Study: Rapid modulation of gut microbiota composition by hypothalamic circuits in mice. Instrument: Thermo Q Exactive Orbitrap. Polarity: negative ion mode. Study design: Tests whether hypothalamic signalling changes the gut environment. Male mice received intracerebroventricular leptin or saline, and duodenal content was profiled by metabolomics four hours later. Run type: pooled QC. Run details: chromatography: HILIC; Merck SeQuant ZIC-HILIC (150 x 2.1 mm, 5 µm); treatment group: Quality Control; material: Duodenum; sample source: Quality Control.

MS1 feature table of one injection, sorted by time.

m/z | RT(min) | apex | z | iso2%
154.9294 | 16.87 | 2.2e4 | - | -
235.9539 | 16.93 | 5.5e5 | - | -
90.9806 | 16.93 | 3.7e5 | - | -
172.9588 | 16.93 | 9.2e4 | - | -
291.0284 | 16.93 | 7.8e4 | - | -
142.9830 | 16.93 | 6.6e4 | - | -
91.0297 | 16.93 | 6.3e4 | - | -
143.0724 | 16.93 | 3.2e4 | - | -
208.9352 | 16.98 | 1.2e5 | - | -
182.9809 | 16.98 | 9.5e4 | - | -
236.9536 | 16.98 | 5.4e4 | - | -
262.9895 | 16.98 | 5.2e4 | - | -
313.9307 | 16.98 | 4.7e4 | - | -
237.9506 | 16.98 | 4.6e4 | - | -
145.0995 | 17.03 | 3.1e5 | - | -
244.1668 | 17.03 | 1.0e5 | - | -
248.9604 | 17.03 | 9.6e4 | - | -
164.9581 | 17.03 | 6.7e4 | - | -
210.9322 | 17.03 | 5.2e4 | - | -
114.0208 | 17.03 | 4.9e4 | - | -
154.9199 | 17.03 | 4.1e4 | - | -
68.9957 | 17.08 | 3.7e5 | - | -
66.0098 | 17.08 | 9.7e4 | - | -
84.9437 | 17.08 | 4.1e4 | - | -
225.0999 | 17.14 | 2.1e5 | - | -
310.9319 | 17.14 | 3.2e4 | - | -
255.1098 | 17.19 | 2.8e5 | - | -
254.0154 | 17.19 | 6.4e4 | - | -
94.9726 | 17.19 | 4.8e4 | - | -
162.9836 | 17.19 | 3.4e4 | - | -
152.9971 | 17.25 | 2.9e4 | - | -
68.9959 | 17.30 | 3.0e5 | - | -
190.0554 | 17.30 | 5.1e4 | - | -
160.0626 | 17.30 | 4.8e4 | - | -
158.0470 | 17.30 | 2.7e4 | - | -
228.9992 | 17.35 | 1.7e5 | - | -
126.0210 | 17.41 | 6.1e4 | - | -
182.9811 | 17.46 | 7.7e4 | - | -
115.0162 | 17.46 | 4.8e4 | - | -
112.0417 | 17.46 | 4.2e4 | - | -
91.0278 | 17.51 | 4.7e5 | - | -
181.9386 | 17.51 | 1.2e5 | - | -
182.9979 | 17.51 | 1.2e5 | - | -
181.9482 | 17.51 | 7.3e4 | - | -
178.9782 | 17.51 | 3.5e4 | - | -
135.0519 | 17.51 | 2.9e4 | - | -
260.9163 | 17.51 | 2.4e4 | - | -
203.9373 | 17.57 | 8.2e4 | - | -
229.9376 | 17.57 | 4.9e4 | - | -
141.0319 | 17.57 | 4.2e4 | - | -
73.9708 | 17.57 | 4.2e4 | - | -
255.0101 | 17.57 | 2.8e4 | - | -
282.1208 | 17.62 | 1.0e5 | - | -
139.0050 | 17.62 | 4.0e4 | - | -
213.9114 | 17.62 | 3.7e4 | - | -
268.1049 | 17.68 | 1.3e5 | - | -
190.0189 | 17.68 | 4.2e4 | - | -
170.9454 | 17.68 | 3.5e4 | - | -
238.9321 | 17.68 | 3.0e4 | - | -
160.8980 | 17.68 | 2.3e4 | - | -
197.8086 | 17.73 | 3.0e5 | - | -
195.8116 | 17.73 | 2.2e5 | - | -
199.8057 | 17.73 | 1.3e5 | - | -
211.0843 | 17.73 | 1.1e5 | - | -
259.8159 | 17.73 | 1.0e5 | - | -
137.0467 | 17.73 | 6.0e4 | - | -
88.9886 | 17.73 | 5.2e4 | - | -
146.9246 | 17.73 | 5.1e4 | - | -
181.0729 | 17.73 | 4.9e4 | - | -
243.0624 | 17.73 | 4.1e4 | - | -
90.9811 | 17.78 | 4.4e5 | - | -
68.9958 | 17.78 | 3.4e5 | - | -
241.0945 | 17.78 | 1.3e5 | - | -
173.0577 | 17.78 | 4.3e4 | - | -
346.0562 | 17.78 | 3.8e4 | - | -
159.9731 | 17.84 | 9.2e4 | - | -
313.0985 | 17.84 | 6.3e4 | - | -
243.0097 | 17.84 | 3.6e4 | - | -
91.0269 | 17.89 | 4.1e5 | - | -
248.9220 | 17.89 | 1.6e5 | - | -
423.2752 | 17.89 | 1.0e5 | - | -
146.9730 | 17.89 | 5.3e4 | - | -
154.9199 | 17.89 | 3.9e4 | - | -
317.8301 | 17.89 | 3.6e4 | - | -
310.9320 | 17.89 | 3.4e4 | - | -
187.8723 | 17.89 | 3.2e4 | - | -
239.9042 | 17.95 | 3.6e4 | - | -
229.9377 | 17.95 | 3.3e4 | - | -
128.8794 | 17.95 | 3.0e4 | - | -
210.8679 | 18.00 | 5.2e4 | - | -
143.0725 | 18.00 | 3.8e4 | - | -
160.0626 | 18.05 | 4.5e4 | - | -
199.8875 | 18.05 | 4.2e4 | - | -
141.0319 | 18.05 | 3.7e4 | - | -
274.1519 | 18.11 | 1.5e5 | - | -
92.9287 | 18.16 | 5.9e4 | - | -
159.9664 | 18.16 | 5.8e4 | - | -
88.0045 | 18.16 | 4.7e4 | - | -
142.9763 | 18.16 | 3.3e4 | - | -
139.0050 | 18.16 | 3.0e4 | - | -
271.2275 | 18.16 | 2.5e4 | - | -
228.9991 | 18.21 | 1.9e5 | - | -
117.0571 | 18.21 | 4.2e4 | - | -
450.2859 | 18.21 | 3.6e4 | - | -
177.0414 | 18.21 | 3.2e4 | - | -
71.0139 | 18.27 | 2.3e5 | - | -
216.1358 | 18.27 | 2.1e5 | - | -
182.9811 | 18.27 | 7.8e4 | - | -
235.9264 | 18.27 | 7.8e4 | - | -
112.0417 | 18.27 | 5.1e4 | - | -
151.0624 | 18.27 | 4.3e4 | - | -
115.0161 | 18.32 | 4.2e4 | - | -
138.0322 | 18.32 | 2.8e4 | - | -
135.9722 | 18.37 | 5.9e4 | - | -
246.1460 | 18.43 | 3.1e5 | - | -
229.0051 | 18.43 | 7.9e4 | - | -
326.9036 | 18.43 | 5.4e4 | - | -
69.0095 | 18.43 | 3.9e4 | - | -
143.0362 | 18.43 | 3.1e4 | - | -
182.9970 | 18.48 | 9.9e4 | - | -
185.0575 | 18.48 | 4.1e4 | - | -
91.0273 | 18.53 | 4.4e5 | - | -
202.1205 | 18.53 | 7.9e4 | - | -
260.1361 | 18.59 | 1.7e5 | - | -
90.9853 | 18.59 | 7.5e4 | - | -
63.9926 | 18.64 | 9.5e4 | - | -
182.9802 | 18.69 | 8.0e4 | - | -
107.9951 | 18.69 | 6.8e4 | - | -
178.9783 | 18.69 | 4.4e4 | - | -
159.0675 | 18.69 | 3.5e4 | - | -
62.9854 | 18.69 | 3.2e4 | - | -
134.0506 | 18.69 | 3.2e4 | - | -
94.9725 | 18.75 | 4.5e4 | - | -
239.9042 | 18.75 | 3.8e4 | - | -
296.9815 | 18.75 | 3.0e4 | - | -
68.9958 | 18.80 | 2.9e5 | - | -
118.0241 | 18.80 | 4.0e4 | - | -
236.0052 | 18.80 | 3.3e4 | - | -
91.0278 | 18.85 | 4.4e5 | - | -
232.1304 | 18.91 | 1.5e5 | - | -
172.0988 | 18.91 | 4.9e4 | - | -
84.9437 | 18.91 | 3.4e4 | - | -
90.9810 | 18.96 | 4.7e5 | - | -
131.0474 | 18.96 | 4.0e4 | - | -
114.0208 | 18.96 | 3.8e4 | - | -
248.8872 | 18.96 | 3.6e4 | - | -
187.0985 | 19.02 | 6.9e4 | - | -
213.9114 | 19.07 | 4.6e4 | - | -
143.0362 | 19.07 | 3.8e4 | - | -
91.9909 | 19.12 | 7.2e4 | - | -
92.9286 | 19.12 | 5.5e4 | - | -
90.9115 | 19.12 | 5.2e4 | - | -
175.9697 | 19.12 | 2.8e4 | - | -
72.9933 | 19.18 | 5.5e4 | - | -
174.0417 | 19.18 | 4.2e4 | - | -
73.0296 | 19.18 | 3.8e4 | - | -
170.8342 | 19.28 | 4.0e5 | - | -
172.8310 | 19.28 | 1.8e5 | - | -
195.8559 | 19.28 | 1.4e5 | - | -
199.8507 | 19.28 | 9.4e4 | - | -
174.8298 | 19.28 | 8.2e4 | - | -
92.0351 | 19.28 | 6.0e4 | - | -
91.0974 | 19.28 | 4.8e4 | - | -
260.9161 | 19.28 | 3.5e4 | - | -
467.3011 | 19.28 | 3.4e4 | - | -
219.8458 | 19.28 | 3.0e4 | - | -
241.8992 | 19.34 | 6.1e5 | - | -
243.8993 | 19.34 | 3.9e5 | - | -
168.8372 | 19.34 | 2.4e5 | - | -
90.9969 | 19.34 | 2.0e5 | - | -
197.8528 | 19.34 | 1.8e5 | - | -
245.8948 | 19.34 | 1.4e5 | - | -
168.8880 | 19.34 | 1.2e5 | - | -
199.8876 | 19.34 | 6.5e4 | - | -
188.9339 | 19.34 | 6.3e4 | - | -
219.0151 | 19.34 | 5.6e4 | - | -
240.9024 | 19.34 | 4.8e4 | - | -
191.8629 | 19.34 | 4.7e4 | - | -
74.0249 | 19.34 | 4.6e4 | - | -
152.9970 | 19.34 | 3.0e4 | - | -
91.0277 | 19.39 | 4.8e5 | - | -
113.0257 | 19.39 | 6.1e4 | - | -
163.8739 | 19.39 | 5.9e4 | - | -
119.0362 | 19.39 | 4.3e4 | - | -
90.9810 | 19.44 | 4.4e5 | - | -
215.8808 | 19.44 | 7.9e4 | - | -
185.0575 | 19.44 | 3.1e4 | - | -
197.8086 | 19.50 | 3.4e5 | - | -
195.8115 | 19.50 | 3.1e5 | - | -
259.8158 | 19.50 | 1.3e5 | - | -
205.8404 | 19.50 | 7.1e4 | - | -
207.8373 | 19.50 | 5.4e4 | - | -
91.0224 | 19.55 | 5.9e4 | - | -
217.8780 | 19.55 | 4.1e4 | - | -
194.9249 | 19.60 | 7.7e4 | - | -
88.9886 | 19.60 | 5.5e4 | - | -
243.0624 | 19.60 | 4.3e4 | - | -
136.9111 | 19.60 | 4.3e4 | - | -
116.9086 | 19.60 | 4.2e4 | - | -
69.0095 | 19.60 | 3.3e4 | - | -
